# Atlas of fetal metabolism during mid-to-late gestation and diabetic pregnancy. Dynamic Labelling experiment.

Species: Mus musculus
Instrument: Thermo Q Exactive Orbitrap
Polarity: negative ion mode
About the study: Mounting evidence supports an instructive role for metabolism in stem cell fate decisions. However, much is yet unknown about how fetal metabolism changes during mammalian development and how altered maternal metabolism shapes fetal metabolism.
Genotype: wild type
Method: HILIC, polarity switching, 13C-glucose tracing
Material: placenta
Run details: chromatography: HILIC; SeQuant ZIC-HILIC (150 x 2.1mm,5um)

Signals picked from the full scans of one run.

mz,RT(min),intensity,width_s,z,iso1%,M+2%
571.0798,8.39,5.5e4,16,-,-,-
198.0526,8.39,5.2e4,13,-,-,-
659.1124,8.39,4.7e4,13,-,-,-
243.0976,8.39,4.3e4,16,-,-,-
698.1843,8.39,4.2e4,16,-,-,-
525.0537,8.39,3.4e4,13,-,-,-
530.1038,8.39,2.9e4,16,-,-,-
415.1445,8.39,2.9e4,13,-,-,-
678.1234,8.39,2.7e4,16,-,-,-
152.9791,8.39,2.7e4,16,-,-,-
445.0507,8.39,2.3e4,13,-,-,-
328.9240,8.39,2.1e4,13,-,-,-
192.0125,8.39,1.9e4,19,-,-,-
363.9816,8.39,1.5e4,13,-,-,-
224.0223,8.44,1.5e5,13,-,-,-
248.9827,8.44,8.8e4,16,-,-,-
258.9201,8.44,8.0e4,26,-,-,-
198.9530,8.44,8.0e4,38,-,-,-
212.9614,8.44,7.9e4,19,-,-,-
345.0090,8.44,7.6e4,23,-,-,-
363.0331,8.44,7.6e4,19,-,-,-
401.0044,8.44,7.3e4,19,1,28,-
192.9868,8.44,4.8e4,26,-,-,-
336.8974,8.44,4.7e4,16,-,-,-
381.0427,8.44,3.6e4,19,-,-,-
515.0537,8.44,3.4e4,16,-,-,-
127.0386,8.44,3.4e4,19,-,-,-
232.9236,8.44,3.3e4,32,-,-,-
206.0456,8.44,3.3e4,19,-,-,-
122.9661,8.44,3.0e4,26,-,-,-
276.9308,8.44,3.0e4,26,-,-,-
337.0546,8.44,3.0e4,16,-,-,-
220.9351,8.44,2.6e4,22,-,-,-
197.9567,8.44,2.2e4,29,-,-,-
298.9127,8.44,2.1e4,16,-,-,-
257.9238,8.44,2.0e4,22,-,-,-
334.9459,8.44,1.9e4,16,-,-,-
253.0491,8.49,1.9e5,29,-,-,-
316.0334,8.49,1.7e5,19,-,-,-
328.9799,8.49,1.6e5,23,-,-,-
361.0169,8.49,1.2e5,13,-,-,-
251.0027,8.49,1.1e5,26,-,-,-
73.0281,8.49,1.1e5,29,-,-,-
130.0212,8.49,1.0e5,29,-,-,-
103.0386,8.49,9.2e4,29,-,-,-
362.0306,8.49,8.8e4,19,-,-,-
131.0246,8.49,5.3e4,20,-,-,-
379.0272,8.49,4.7e4,13,-,-,-
364.0267,8.49,4.3e4,13,-,-,-
365.0399,8.49,4.1e4,16,-,-,-
469.9845,8.49,3.7e4,16,-,-,-
313.0434,8.49,3.6e4,16,-,-,-
250.0065,8.49,3.2e4,16,-,-,-
230.0211,8.49,2.6e4,23,-,-,-
213.0766,8.49,1.5e4,16,-,-,-
346.0545,8.55,1.8e5,26,-,-,-
232.0094,8.55,1.6e5,16,-,-,-
698.1339,8.55,1.6e5,10,-,-,-
494.0454,8.55,1.3e5,23,-,-,-
246.9671,8.55,1.2e5,23,-,-,-
839.0896,8.55,1.1e5,13,1,29,-
192.0167,8.55,1.1e5,20,-,-,-
120.9794,8.55,8.6e4,20,-,-,-
659.0374,8.55,6.0e4,16,-,-,-
341.9976,8.55,5.9e4,20,-,-,-
914.1269,8.55,5.5e4,13,-,-,-
631.0643,8.55,4.3e4,13,-,-,-
288.0052,8.55,4.1e4,20,-,-,-
195.9046,8.55,4.0e4,32,-,-,-
746.2818,8.55,3.8e4,19,-,-,-
282.0376,8.55,3.8e4,13,-,-,-
302.9953,8.55,3.5e4,26,-,-,-
789.1376,8.55,3.3e4,13,-,-,-
114.9348,8.55,2.4e4,51,-,-,-
242.0773,8.55,2.3e4,20,-,-,-
105.9345,8.55,2.1e4,32,-,-,-
138.0546,8.55,1.9e4,84,-,-,-
161.0078,8.55,1.4e4,16,-,-,-
684.0494,8.60,1.8e5,13,1,28,-
111.0186,8.60,1.5e5,23,-,-,-
503.9978,8.60,1.4e5,20,-,-,-
710.0463,8.60,1.4e5,13,-,-,-
650.0360,8.60,1.1e5,13,-,-,-
635.1206,8.60,7.6e4,10,-,-,-
644.0282,8.60,7.4e4,16,-,-,-
151.5192,8.60,7.3e4,16,-,-,-
493.0250,8.60,6.9e4,16,-,-,-
632.0685,8.60,5.1e4,16,-,-,-
278.0331,8.60,4.9e4,23,-,-,-
305.5426,8.60,4.5e4,16,-,-,-
588.0740,8.60,4.4e4,23,-,-,-
253.0128,8.60,3.4e4,13,-,-,-
136.9899,8.60,3.2e4,42,-,-,-
388.9643,8.60,3.2e4,23,-,-,-
290.9669,8.60,3.0e4,13,-,-,-
463.9762,8.60,2.7e4,13,-,-,-
529.9945,8.60,2.6e4,16,-,-,-
116.9581,8.60,1.9e4,41,-,-,-
240.0173,8.66,2.0e5,23,-,-,-
181.0163,8.66,1.2e5,19,-,-,-
171.0397,8.66,1.1e5,29,-,-,-
427.0407,8.66,1.1e5,19,-,-,-
324.9444,8.66,8.1e4,23,-,-,-
791.0553,8.66,7.9e4,13,-,-,-
290.0874,8.66,5.6e4,19,-,-,-
228.9565,8.66,4.4e4,20,-,-,-
249.9772,8.66,4.2e4,20,-,-,-
323.0471,8.66,3.0e4,45,-,-,-
405.1001,8.66,2.8e4,23,-,-,-
184.0603,8.66,2.4e4,80,-,-,-
317.1091,8.66,2.3e4,20,-,-,-
589.0216,8.71,1.3e5,13,-,-,-
229.0818,8.71,1.3e5,23,-,-,-
373.0283,8.71,1.2e5,13,-,-,-
123.9006,8.71,6.4e4,189,-,-,-
448.1116,8.71,6.3e4,32,-,-,-
78.9551,8.71,4.7e4,36,-,-,-
103.0297,8.71,3.3e4,16,-,-,-
189.0029,8.71,3.2e4,32,-,-,-
277.1833,8.71,2.7e4,58,-,-,-
169.0857,8.71,1.9e4,61,-,-,-
194.9956,8.76,1.7e5,26,-,-,-
563.0665,8.76,1.4e5,26,1,16,-
307.1501,8.76,1.1e5,19,1,28,-
270.9673,8.76,1.0e5,19,-,-,-
399.0448,8.76,8.3e4,19,-,-,-
485.9865,8.76,5.7e4,16,-,-,-
313.1704,8.76,5.5e4,19,-,-,-
323.0772,8.76,5.0e4,16,-,-,-
232.1291,8.76,4.5e4,13,-,-,-
180.0029,8.76,4.3e4,26,-,-,-
272.8825,8.76,4.1e4,32,-,-,-
263.9412,8.76,4.0e4,26,-,-,-
223.0448,8.76,3.9e4,23,-,-,-
160.0237,8.76,3.3e4,23,-,-,-
166.0166,8.76,2.6e4,23,-,-,-
215.0550,8.76,2.2e4,48,-,-,-
261.0066,8.82,2.0e5,16,-,-,-
328.0599,8.82,2.0e5,16,-,-,-
466.0121,8.82,1.9e5,13,-,-,-
342.0557,8.82,1.9e5,16,-,-,-
360.0096,8.82,1.7e5,13,-,-,-
201.0505,8.82,1.5e5,16,-,-,-
395.0622,8.82,1.4e5,16,-,-,-
215.0316,8.82,1.4e5,13,-,-,-
467.0896,8.82,1.4e5,16,-,-,-
241.9590,8.82,1.3e5,26,-,-,-
306.9883,8.82,1.2e5,19,-,-,-
266.0873,8.82,1.2e5,19,-,-,-
422.0487,8.82,1.2e5,16,-,-,-
113.0229,8.82,1.2e5,23,-,-,-
318.9856,8.82,1.1e5,16,-,-,-
585.0489,8.82,1.1e5,13,-,-,-
704.0859,8.82,1.1e5,16,-,-,-
161.9922,8.82,1.1e5,29,-,-,-
845.1051,8.82,1.1e5,16,-,-,-
464.0043,8.82,1.0e5,13,-,-,-
138.9787,8.82,9.9e4,22,-,-,-
406.0369,8.82,9.4e4,13,-,-,-
231.0262,8.82,9.2e4,19,-,-,-
125.0228,8.82,9.0e4,19,-,-,-
607.0325,8.82,8.8e4,13,-,-,-
381.0831,8.82,8.1e4,13,-,-,-
407.1057,8.82,8.0e4,16,-,-,-
425.1287,8.82,7.7e4,22,-,-,-
867.0869,8.82,7.5e4,13,-,-,-
265.1472,8.82,7.3e4,36,-,-,-
350.0486,8.82,7.3e4,16,-,-,-
726.0678,8.82,6.6e4,13,-,-,-
103.0022,8.82,6.3e4,19,-,-,-
221.0655,8.82,6.2e4,29,-,-,-
276.0827,8.82,6.0e4,13,-,-,-
397.0779,8.82,5.8e4,13,-,-,-
807.1792,8.82,5.8e4,13,-,-,-
488.0571,8.82,5.6e4,13,-,-,-
140.0034,8.82,5.5e4,19,-,-,-
202.1184,8.82,5.4e4,13,-,-,-
177.0391,8.82,5.4e4,19,-,-,-
322.9859,8.82,5.3e4,16,-,-,-
141.0177,8.82,5.2e4,16,-,-,-
290.0985,8.82,5.1e4,13,-,-,-
355.9320,8.82,4.9e4,16,-,-,-
497.0996,8.82,4.8e4,16,-,-,-
159.0284,8.82,4.8e4,26,-,-,-
201.0368,8.82,4.8e4,16,-,-,-
189.0503,8.82,4.7e4,23,-,-,-
323.0609,8.82,4.4e4,16,-,-,-
394.0658,8.82,4.4e4,13,-,-,-
292.0665,8.82,4.2e4,29,-,-,-
630.1163,8.82,4.1e4,13,-,-,-
337.0767,8.82,4.1e4,19,-,-,-
392.0115,8.82,4.0e4,16,-,-,-
460.0042,8.82,3.9e4,16,-,-,-
209.0227,8.82,3.8e4,13,-,-,-
190.0344,8.82,3.8e4,23,-,-,-
380.9886,8.82,3.8e4,16,-,-,-
228.0267,8.82,3.7e4,16,-,-,-
215.0661,8.82,3.3e4,26,-,-,-
220.0815,8.82,3.1e4,26,-,-,-
97.0280,8.82,3.1e4,19,-,-,-
140.9851,8.82,2.8e4,45,-,-,-
71.5765,8.82,2.7e4,13,-,-,-
331.0709,8.82,2.7e4,19,-,-,-
248.0766,8.82,2.6e4,42,-,-,-
291.1991,8.82,2.3e4,102,-,-,-
125.8987,8.82,2.3e4,166,-,-,-
133.0307,8.82,2.2e4,29,-,-,-
311.1677,8.82,1.8e4,39,-,-,-
291.0826,8.87,2.0e5,26,1,11,-
232.0208,8.87,1.7e5,22,-,-,-
105.0179,8.87,1.6e5,29,-,-,-
383.1182,8.87,1.3e5,29,1,16,-
277.0323,8.87,8.0e4,13,-,-,-
102.0263,8.87,7.9e4,26,-,-,-
141.0076,8.87,7.2e4,19,-,-,-
370.0298,8.87,6.5e4,16,-,-,-
228.0614,8.87,6.0e4,13,-,-,-
208.0274,8.87,5.5e4,32,-,-,-
384.9651,8.87,4.0e4,16,-,-,-
234.0276,8.87,3.9e4,22,-,-,-
281.0868,8.87,3.1e4,22,-,-,-
302.0637,8.87,3.1e4,26,-,-,-
171.0761,8.87,2.6e4,52,-,-,-
368.0504,8.87,2.5e4,32,-,-,-
622.0669,8.93,1.7e5,22,-,-,-
279.9440,8.93,1.7e5,16,-,-,-
379.0063,8.93,1.5e5,13,-,-,-
420.9625,8.93,1.4e5,16,-,-,-
661.0437,8.93,1.2e5,13,-,-,-
802.0627,8.93,1.1e5,13,-,-,-
520.0249,8.93,1.1e5,13,-,-,-
117.0074,8.93,8.0e4,26,-,-,-
281.9353,8.93,6.4e4,9,-,-,-
422.9705,8.93,6.4e4,16,-,-,-
246.0721,8.93,6.3e4,16,-,-,-
163.0234,8.93,5.7e4,19,-,-,-
140.0176,8.93,5.3e4,19,-,-,-
210.0066,8.93,4.3e4,32,-,-,-
415.1585,8.93,3.9e4,13,-,-,-
303.0935,8.93,3.7e4,16,-,-,-
371.1114,8.93,3.5e4,16,-,-,-
415.1012,8.93,2.0e4,13,-,-,-
335.9645,8.98,1.7e5,16,-,-,-
326.9877,8.98,1.2e5,19,-,-,-
618.0015,8.98,1.1e5,13,-,-,-
476.9829,8.98,8.6e4,13,-,-,-
498.9652,8.98,7.1e4,13,-,-,-
639.9834,8.98,6.9e4,13,-,-,-
445.0158,8.98,5.2e4,13,-,-,-
500.9275,8.98,5.1e4,13,-,-,-
275.9437,8.98,3.9e4,16,-,-,-
416.9638,8.98,3.7e4,29,-,-,-
281.2477,8.98,1.7e4,297,-,-,-
377.9203,9.03,1.4e5,19,-,-,-
372.1162,9.03,9.9e4,16,-,-,-
379.9281,9.03,7.3e4,22,-,-,-
596.9410,9.03,6.8e4,13,-,-,-
574.9593,9.03,5.1e4,13,-,-,-
221.0590,9.03,5.0e4,19,-,-,-
399.9022,9.03,4.9e4,16,-,-,-
371.0175,9.03,4.8e4,13,-,-,-
420.0201,9.03,3.9e4,16,-,-,-
403.9166,9.03,3.5e4,19,-,-,-
315.9566,9.03,2.5e4,19,-,-,-
149.0593,9.03,1.4e4,29,-,-,-
71.0124,9.08,2.0e5,26,-,-,-
118.0122,9.08,1.8e5,26,1,15,-
133.0074,9.08,1.6e5,23,-,-,-
133.0169,9.08,1.2e5,23,-,-,-
276.0240,9.08,1.1e5,19,-,-,-
316.9531,9.08,9.5e4,29,-,-,-
274.0245,9.08,8.6e4,16,-,-,-
455.9230,9.08,7.6e4,16,-,-,-
433.9408,9.08,7.0e4,16,-,-,-
457.8861,9.08,6.9e4,16,-,-,-
133.0058,9.08,6.9e4,23,-,-,-
133.0195,9.08,6.3e4,23,-,-,-
96.9650,9.08,6.0e4,23,-,-,-
254.9357,9.08,5.9e4,19,-,-,-
610.1637,9.08,5.7e4,16,-,-,-
237.9798,9.08,5.4e4,13,-,-,-
477.9046,9.08,5.2e4,16,-,-,-
575.8806,9.08,4.1e4,13,-,-,-
96.9712,9.08,4.1e4,23,-,-,-
72.0158,9.08,3.7e4,19,-,-,-
272.9465,9.08,3.7e4,23,-,-,-
336.0605,9.08,3.5e4,13,-,-,-
137.0233,9.08,3.3e4,32,-,-,-
497.8791,9.08,3.2e4,13,-,-,-
166.9737,9.08,2.1e4,16,-,-,-
73.0191,9.08,1.8e4,16,-,-,-
140.9159,9.14,1.9e5,22,-,-,-
158.9238,9.14,1.8e5,19,-,-,-
412.8808,9.14,1.5e5,13,-,-,-
414.8446,9.14,1.2e5,13,-,-,-
314.8791,9.14,1.2e5,52,-,-,-
336.8861,9.14,9.5e4,23,-,-,-
356.8603,9.14,6.4e4,26,-,-,-
238.8931,9.14,6.4e4,19,-,-,-
98.9724,9.14,6.4e4,29,-,-,-
434.8624,9.14,6.4e4,16,-,-,-
296.8683,9.14,6.2e4,35,-,-,-
363.0183,9.14,5.9e4,19,-,-,-
280.0123,9.14,5.8e4,32,-,-,-
436.8260,9.14,5.4e4,13,-,-,-
512.8203,9.14,4.6e4,13,-,-,-
96.9715,9.14,4.3e4,23,-,-,-
202.8720,9.14,4.3e4,16,-,-,-
232.9013,9.14,3.7e4,26,-,-,-
196.9494,9.14,3.6e4,16,-,-,-
330.8781,9.14,3.6e4,16,-,-,-
454.8368,9.14,3.5e4,19,-,-,-
318.8756,9.14,3.5e4,26,-,-,-
537.0406,9.14,3.2e4,29,-,-,-
261.0370,9.14,3.1e4,16,-,-,-
394.8447,9.14,3.1e4,16,-,-,-
476.9563,9.14,2.9e4,19,-,-,-
178.9388,9.14,2.8e4,19,-,-,-
280.9087,9.14,2.8e4,42,-,-,-
175.9452,9.14,2.6e4,83,-,-,-
255.9118,9.14,2.5e4,26,-,-,-
230.9901,9.14,2.3e4,13,-,-,-
428.0145,9.14,2.3e4,16,-,-,-
237.9012,9.14,2.2e4,32,-,-,-
96.9725,9.14,2.2e4,19,-,-,-
213.0768,9.14,1.3e4,13,-,-,-
298.0451,9.19,1.1e5,16,-,-,-
493.9982,9.19,7.6e4,13,-,-,-
396.0215,9.19,7.3e4,13,-,-,-
387.1162,9.19,5.5e4,19,-,-,-
341.0870,9.19,3.7e4,13,-,-,-
260.1239,9.19,3.5e4,16,-,-,-
782.1415,9.19,3.0e4,19,-,-,-
475.0287,9.19,1.8e4,16,-,-,-
381.9901,9.19,1.4e4,13,-,-,-
348.0242,9.24,1.2e5,13,-,-,-
279.5656,9.24,1.0e5,23,2,22,-
72.9917,9.24,8.4e4,23,-,-,-
378.9800,9.24,7.1e4,26,-,-,-
252.9722,9.24,7.0e4,16,-,-,-
114.9979,9.24,3.4e4,19,-,-,-
304.9905,9.24,1.6e4,16,-,-,-
236.9869,9.30,1.3e5,32,-,-,-
314.9642,9.30,1.0e5,29,-,-,-
422.0246,9.30,9.9e4,23,-,-,-
171.9994,9.30,8.1e4,23,-,-,-
118.9501,9.30,7.6e4,84,-,-,-
387.0087,9.30,7.5e4,20,1,35,-
203.0661,9.30,6.8e4,16,-,-,-
228.9954,9.30,6.1e4,33,-,-,-
565.0099,9.30,5.0e4,29,-,-,-
238.9096,9.30,4.9e4,26,-,-,-
276.8943,9.30,4.6e4,49,-,-,-
220.8987,9.30,4.3e4,70,-,-,-
326.9723,9.30,3.5e4,20,-,-,-
235.9905,9.30,3.4e4,26,-,-,-
313.9680,9.30,3.1e4,23,-,-,-
182.0115,9.30,2.6e4,29,-,-,-
145.0969,9.30,2.0e4,90,-,-,-
196.8936,9.36,1.8e5,29,-,-,-
293.0456,9.36,1.7e5,20,-,-,-
582.1201,9.36,4.9e4,13,-,-,-
200.9421,9.36,3.8e4,84,-,-,-
408.9905,9.36,3.6e4,20,-,-,-
358.8859,9.36,3.4e4,42,-,-,-
105.9345,9.36,3.2e4,42,-,-,-
861.1648,9.36,2.4e4,19,-,-,-
294.9043,9.36,1.5e4,67,-,-,-
205.1586,9.36,1.5e4,33,-,-,-
340.8751,9.36,1.4e4,19,-,-,-
338.9875,9.41,1.4e5,23,-,-,-
307.1501,9.41,9.2e4,23,1,28,-
294.0487,9.41,7.1e4,20,-,-,-
444.0898,9.41,5.5e4,16,-,-,-
377.0115,9.41,5.5e4,13,-,-,-
313.1705,9.41,4.7e4,16,-,-,-
389.9563,9.41,4.4e4,20,-,-,-
295.0522,9.41,4.1e4,20,-,-,-
73.9134,9.41,3.5e4,16,-,-,-
312.9765,9.41,3.3e4,29,-,-,-
380.9435,9.41,2.9e4,46,-,-,-
446.9753,9.41,2.8e4,16,-,-,-
328.9361,9.46,1.9e5,19,-,-,-
390.9532,9.46,1.7e5,19,-,-,-
319.0426,9.46,1.3e5,33,1,17,17
346.9464,9.46,6.6e4,19,-,-,-
449.0319,9.46,5.6e4,16,-,-,-
603.9634,9.46,5.6e4,19,-,-,-
645.9200,9.46,5.5e4,16,-,-,-
187.1074,9.46,4.9e4,16,-,-,-
497.0534,9.46,4.9e4,13,-,-,-
466.9414,9.46,4.4e4,26,-,-,-
511.0028,9.46,3.9e4,16,-,-,-
285.0295,9.46,3.9e4,16,-,-,-
522.0397,9.46,3.9e4,16,-,-,-
641.9192,9.46,3.8e4,16,-,-,-
605.1918,9.46,3.6e4,58,-,-,-
256.9515,9.46,3.4e4,19,-,-,-
723.9232,9.46,3.3e4,16,-,-,-
468.9289,9.46,3.0e4,13,-,-,-
